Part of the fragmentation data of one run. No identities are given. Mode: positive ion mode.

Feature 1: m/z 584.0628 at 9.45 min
- Big peaks, > 30 %: 584.064, 582.372
- Mid-size peaks, 5–30 %: 226.949, 158.967, 235.173, 263.955, 248.864, 259.883, 537.171, 302.836, 140.070, 226.916, 436.939, 582.243

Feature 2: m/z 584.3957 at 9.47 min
- Big peaks, > 30 %: 584.396, 582.374
- Mid-size peaks, 5–30 %: 117.095, 582.867, 80.949, 578.715, 582.311, 311.119, 335.013, 467.939, 196.210, 226.958, 253.114, 582.807

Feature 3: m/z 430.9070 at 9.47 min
- Big peaks, > 30 %: 226.951, 90.977, 158.962
- Mid-size peaks, 5–30 %: 227.956, 429.296, 184.892, 429.257, 428.239, 428.337, 362.917, 211.109, 191.013, 297.163, 347.242

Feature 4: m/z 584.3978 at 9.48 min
- Big peaks, > 30 %: 584.397, 582.368, 582.868, 416.771, 319.091, 90.977
- Mid-size peaks, 5–30 %: 576.807, 147.002, 391.665, 216.920, 184.882, 368.121, 322.217, 234.984

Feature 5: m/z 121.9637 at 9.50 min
- Big peaks, > 30 %: 121.967
- Mid-size peaks, 5–30 %: 106.065

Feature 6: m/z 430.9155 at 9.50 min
- Big peaks, > 30 %: 226.950
- Mid-size peaks, 5–30 %: 90.977, 429.285, 429.311, 158.962, 216.917, 205.967, 193.088, 135.003, 234.886, 365.058, 194.022, 295.900, 339.995

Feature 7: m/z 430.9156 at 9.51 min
- Big peaks, > 30 %: 226.949, 428.308
- Mid-size peaks, 5–30 %: 429.283, 158.962, 429.330, 294.938, 218.940, 227.956, 170.026, 90.977, 249.110, 183.129, 91.981, 230.004

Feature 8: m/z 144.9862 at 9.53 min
- Big peaks, > 30 %: 121.966
- Mid-size peaks, 5–30 %: 131.962

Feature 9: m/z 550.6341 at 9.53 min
- Big peaks, > 30 %: 550.630
- Mid-size peaks, 5–30 %: 298.350
- Small peaks, ≤ 5 %: 299.348, 380.988, 548.601, 216.921, 90.977, 226.944, 80.948, 249.025, 230.110, 243.941, 547.342, 82.951

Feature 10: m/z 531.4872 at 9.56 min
- Big peaks, > 30 %: 531.484, 226.951
- Mid-size peaks, 5–30 %: 158.963, 227.958, 190.917, 90.975, 166.936, 425.334, 84.121
- Small peaks, ≤ 5 %: 341.186, 229.076, 162.960, 228.959, 242.911

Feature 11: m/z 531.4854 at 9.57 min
- Big peaks, > 30 %: 531.486, 226.950
- Mid-size peaks, 5–30 %: 158.964, 90.976
- Small peaks, ≤ 5 %: 284.818, 285.165, 295.173, 227.958, 280.990, 320.074, 529.380, 489.827, 168.027, 436.938

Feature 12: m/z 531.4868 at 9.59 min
- Big peaks, > 30 %: 531.487
- Mid-size peaks, 5–30 %: 226.952, 158.965
- Small peaks, ≤ 5 %: 90.977, 315.975, 227.962, 446.993, 362.923, 257.069, 507.415, 529.373, 228.953, 192.912, 367.047

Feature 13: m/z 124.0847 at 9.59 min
- Big peaks, > 30 %: 124.087
- Small peaks, ≤ 5 %: 83.063, 84.046, 115.961

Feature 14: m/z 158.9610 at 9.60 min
- Big peaks, > 30 %: 90.977

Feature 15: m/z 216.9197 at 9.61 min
- Big peaks, > 30 %: 80.949
- Mid-size peaks, 5–30 %: 82.946, 112.077, 158.965, 117.073, 148.932, 201.126

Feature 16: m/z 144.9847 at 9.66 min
- Big peaks, > 30 %: 121.966, 144.981
- Mid-size peaks, 5–30 %: 131.961, 123.967

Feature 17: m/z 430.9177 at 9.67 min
- Big peaks, > 30 %: 226.950, 90.977
- Mid-size peaks, 5–30 %: 158.962, 429.314, 429.283, 227.955, 362.930, 184.902, 363.221, 297.005, 261.037, 318.869, 321.143, 138.060

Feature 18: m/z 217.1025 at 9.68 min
- Big peaks, > 30 %: 217.102, 80.949, 90.976
- Mid-size peaks, 5–30 %: 148.988, 166.057, 176.113
- Small peaks, ≤ 5 %: 137.072

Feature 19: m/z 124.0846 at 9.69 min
- Big peaks, > 30 %: 124.087
- Small peaks, ≤ 5 %: 83.064, 89.994, 82.067, 84.045, 108.062

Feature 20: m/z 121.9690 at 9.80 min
- Big peaks, > 30 %: 106.065

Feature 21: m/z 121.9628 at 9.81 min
- Big peaks, > 30 %: 121.966
- Mid-size peaks, 5–30 %: 80.047

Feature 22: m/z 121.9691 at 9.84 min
- Big peaks, > 30 %: 121.966
- Mid-size peaks, 5–30 %: 103.957
- Small peaks, ≤ 5 %: 83.062, 107.063

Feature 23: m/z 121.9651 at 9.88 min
- Big peaks, > 30 %: 121.966
- Mid-size peaks, 5–30 %: 80.944

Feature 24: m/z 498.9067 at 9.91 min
- Big peaks, > 30 %: 226.952
- Mid-size peaks, 5–30 %: 158.965, 227.956, 90.978, 496.317, 208.904, 497.136, 497.281, 80.949, 272.991, 433.971, 440.193, 429.076, 456.000

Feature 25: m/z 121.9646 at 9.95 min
- Big peaks, > 30 %: 121.966
- Mid-size peaks, 5–30 %: 111.324

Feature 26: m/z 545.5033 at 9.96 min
- Big peaks, > 30 %: 545.501
- Mid-size peaks, 5–30 %: 298.348, 483.354, 226.941, 470.001, 270.975, 543.393, 363.883, 542.260, 250.058, 505.349, 541.532, 174.950, 242.917

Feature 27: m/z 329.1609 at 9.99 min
- Big peaks, > 30 %: 90.978, 329.157, 158.962
- Mid-size peaks, 5–30 %: 159.967, 199.095, 80.949, 208.906, 162.915, 158.013, 191.004, 203.051, 192.943, 135.118, 207.126

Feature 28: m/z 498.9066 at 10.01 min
- Big peaks, > 30 %: 226.952, 158.964
- Mid-size peaks, 5–30 %: 90.976, 87.044, 255.127, 495.800, 362.928, 309.210, 237.110, 193.078, 366.986, 497.231, 227.952, 233.015

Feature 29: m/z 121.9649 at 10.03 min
- Big peaks, > 30 %: 121.966
- Small peaks, ≤ 5 %: 82.064, 105.068

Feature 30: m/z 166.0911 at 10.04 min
- Big peaks, > 30 %: 124.087
- Mid-size peaks, 5–30 %: 84.045, 148.085, 125.079, 124.930
- Small peaks, ≤ 5 %: 120.079

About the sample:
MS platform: impact
Method: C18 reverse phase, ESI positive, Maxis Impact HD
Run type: blank
Dataset: Malawi Legume Study
Accession: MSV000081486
